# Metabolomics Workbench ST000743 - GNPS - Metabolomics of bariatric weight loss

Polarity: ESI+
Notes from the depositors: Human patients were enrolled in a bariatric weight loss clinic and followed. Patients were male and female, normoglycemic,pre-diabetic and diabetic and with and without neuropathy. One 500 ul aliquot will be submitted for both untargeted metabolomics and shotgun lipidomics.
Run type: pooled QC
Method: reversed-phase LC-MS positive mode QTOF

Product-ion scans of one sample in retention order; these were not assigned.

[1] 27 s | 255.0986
255.1004 100
237.1464 1
237.1051 2
227.1153 2
219.1357 1
212.1018 1
210.9071 5
210.8426 1
199.0937 4
195.1371 5
195.1058 2
195.0417 1
181.0806 1
181.0568 1
180.9695 1
179.1073 2
177.1285 1
167.0744 1
149.0616 1
141.0993 1
139.0713 1
136.9750 2
129.0609 2
121.0992 3
114.8978 2
114.8900 3
112.8957 8
96.9216 1

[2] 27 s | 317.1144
317.1158 56
299.1378 4
256.9854 2
234.9183 22
218.9437 53
136.9404 100

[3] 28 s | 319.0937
302.1093 4
301.1852 3
274.9120 18
236.9161 32
234.9331 2
234.9178 7
221.0374 7
220.9418 50
220.9036 6
218.9425 30
176.9321 5
176.8740 3
160.9007 3
138.9386 100
136.9405 62
122.9259 5
112.8982 3
94.9301 11

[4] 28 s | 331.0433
331.0468 100
296.2280 3
287.0554 29
278.2238 2
271.0301 2
269.0451 19
251.0341 9
249.0303 1
243.0656 3
233.0823 2
233.0363 3
227.0313 2
225.0539 16
207.0445 13
195.0433 2
183.0438 3
181.0636 7
166.9503 4
163.0534 3
161.0361 2
153.0366 2
151.0563 2
138.0238 2
137.0376 2
128.0008 3
126.0235 1
124.0076 2
114.8923 2

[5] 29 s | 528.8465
528.8501 45
511.3197 3
484.9365 3
484.7499 14
469.2040 6
447.0540 27
446.9183 13
431.0837 20
431.0243 9
430.9459 6
430.9111 11
430.8663 11
386.7406 5
365.0562 8
349.0855 6
334.8100 3
332.8953 100
318.9072 3
285.0604 3
285.0440 3
283.0487 75
282.1632 3
267.0732 36
234.9165 90
176.8717 13
136.9395 55
114.8930 7
112.8965 8

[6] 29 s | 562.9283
562.9314 100
502.9640 23
502.8801 14
480.9259 20
465.2775 11
465.0307 52
464.9542 44
464.7871 16
463.0488 12
398.9264 20
383.0340 7
382.9437 14
367.0535 10
365.0593 8
316.9222 19
308.8555 11
300.9480 63
292.8798 12
285.0535 26
285.0381 10
284.9799 12
283.0511 85
234.9198 12
218.9408 27
202.9678 10
176.8758 19
136.9400 43
112.8966 15

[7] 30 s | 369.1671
369.1680 100
325.0250 6
323.0013 4
306.9951 5
300.9548 3
287.1042 6
287.0532 8
286.9650 5
286.9315 4
284.9756 4
279.0269 2
279.0055 4
278.0182 3
271.1499 2
271.0890 3
271.0500 4
270.9617 7
270.8240 7
249.1163 4
239.0757 5
237.0345 4
231.0799 2
218.9451 3
160.9032 3
136.9398 6
114.8921 4
112.8961 8
105.0706 8

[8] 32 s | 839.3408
839.3426 13
453.1678 100
425.1368 52

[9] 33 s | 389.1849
389.1880 100
372.2865 1
371.1803 1
353.2540 1
344.9903 1
341.2245 2
331.0403 1
307.1608 1
291.1339 1
291.0815 2
283.1139 1
278.0140 1
269.1275 1
268.1191 1
201.0470 2
148.0665 1
123.0756 1
122.0663 2
121.0650 3
112.8939 1
107.0769 3
106.0733 12
105.0697 21
88.1115 1
79.0510 1
77.0383 1
69.0345 1
59.0609 1

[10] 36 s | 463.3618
463.3640 100
446.2932 1
445.3640 1
445.3439 2
445.3065 1
427.3323 1
409.3195 1
399.3264 1
384.9886 1
376.2579 3
365.1780 1
221.1525 1
88.1131 15

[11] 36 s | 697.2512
697.2543 36
659.1889 3
659.1627 2
599.3267 3
599.2981 2
455.1683 9
454.1736 5
453.1674 100
437.1960 13
425.1369 5
283.0489 13

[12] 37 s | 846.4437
846.4447 23
432.2381 53
415.2114 100
397.2006 3
295.1173 3
281.1382 9
135.0798 4
119.0851 12

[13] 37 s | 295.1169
278.1770 13
277.2158 74
277.1865 5
277.1425 9
277.1207 4
277.1058 5
249.2189 11
237.1498 4
231.2116 10
205.0806 4
179.1367 6
173.1250 4
162.0939 9
161.1328 4
161.0922 5
160.0843 5
159.0778 4
151.0733 5
149.0251 25
136.9369 8
133.0963 4
133.0649 100
129.0762 4
127.0358 8
123.0790 6
107.0902 7
105.0711 12
97.0314 5

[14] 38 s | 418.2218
418.2196 100
401.3470 1
401.2462 3
401.2161 20
400.2018 1
387.1836 1
383.2775 1
383.2519 1
287.1840 2
284.1488 2
281.1270 1
265.2064 1
265.1083 1
229.1412 3
201.1141 2
137.0870 2
136.0896 1
136.0812 2
135.0792 4
127.0437 1
122.0963 2
121.0916 8
120.0889 28
119.0848 34
117.0686 1
108.0912 1
107.0896 2
91.0554 1

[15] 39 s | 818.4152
818.4123 40
432.2379 55
415.2132 100
404.2058 18
387.1816 29
281.1378 5
135.0788 3
119.0851 9

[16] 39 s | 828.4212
828.4185 14
414.2167 100

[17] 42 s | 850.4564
850.4633 100
833.5743 4
454.1722 8
453.1696 10
438.1954 7
437.1931 33
436.2529 13
436.2086 2
436.1693 6
435.2465 25
435.1687 6
434.2448 36
433.2393 25
432.2396 13
419.2240 17
418.2208 43
417.2166 56
416.2162 47
415.2128 19
283.1432 2
282.1400 3
281.1402 2
159.1372 2
145.1227 2
135.0815 2
133.0858 2
120.0881 5
119.0848 7

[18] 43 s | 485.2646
485.2645 100
483.7069 1
476.8402 2
468.3755 1
468.3500 1
468.3119 1
467.3788 2
450.3747 1
450.3472 2
449.3547 1
441.3336 1
432.3562 1
431.3515 1
425.1325 1
414.3482 1
413.3491 1
291.2297 1
284.1803 1
71.0620 25

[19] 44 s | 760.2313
760.2271 51
454.1692 4
453.1686 5
415.2188 7
346.3052 2
346.0210 100
345.0125 2
302.0284 5

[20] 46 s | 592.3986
592.4047 64
575.3823 9
557.3669 100
499.3309 14
471.2944 16
413.2590 4
343.2485 3
329.2305 3
315.2169 6
301.2011 5
257.1767 3
243.1666 2
178.1240 4

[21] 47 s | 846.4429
846.4431 17
432.2385 30
415.2116 100
281.1385 7
135.0799 3
119.0855 9

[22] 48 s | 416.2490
398.2055 3
296.1216 2
282.1427 7
281.1386 5
136.0840 10
135.0801 16
134.0678 2
133.0642 5
120.0889 64
119.0857 100
117.0693 2
108.0892 2
107.0861 4
91.0543 3

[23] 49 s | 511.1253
511.1280 82
494.3964 3
494.2140 88
493.3676 6
493.2061 13
476.3890 5
475.3812 9
457.3753 6
453.2029 3
453.1679 100
452.1720 48
451.1684 32
437.1940 45
434.1652 12
433.1583 8
396.1065 19
395.1186 3
395.0918 4
388.2002 9
388.1896 5
387.1927 6
378.0882 8
377.0864 8
332.1418 15
331.1260 4
147.0184 5
97.0749 20
96.9224 13

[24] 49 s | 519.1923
502.2985 4
459.1764 19
453.1727 3
437.1927 100
416.2151 6
415.2153 2

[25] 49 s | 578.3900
578.3893 63
561.3620 3
543.3558 100
485.3120 17
457.2762 6
399.2272 2
315.2156 12
287.1880 8
257.1764 2
229.1432 5
171.1027 4

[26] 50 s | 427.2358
427.2368 100
410.3289 2
410.2941 1
409.3323 3
392.2785 1
391.3390 1
391.3248 2
363.3267 1
340.2099 1
307.1339 1
284.1739 1
119.0848 1
59.0629 22

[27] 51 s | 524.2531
524.2568 20
507.2284 8
489.3540 2
451.1649 100
433.1526 7
395.1009 16
387.1930 7
377.0909 4
331.1310 11

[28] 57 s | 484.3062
484.3055 100
467.3718 46
449.3605 39
431.3508 49
421.3730 3
413.3432 32
403.3584 25
395.3341 3
389.3431 10
385.3549 2
375.3389 1
371.3282 2
369.3187 2
367.3397 1
333.2756 1
327.2010 2
305.2498 1
291.2287 2
277.2177 1
189.1670 2
177.1669 1
175.1482 1
173.1515 1
163.1489 2
159.1402 1
135.1214 1
100.1119 1
88.1133 36

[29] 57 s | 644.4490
609.4568 3
563.4446 4
366.1414 15
365.1360 8
346.0228 3
230.2472 100

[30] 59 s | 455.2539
455.2545 100
438.2376 2
437.3433 1
420.3206 1
402.3050 1
119.0848 1
59.0628 22
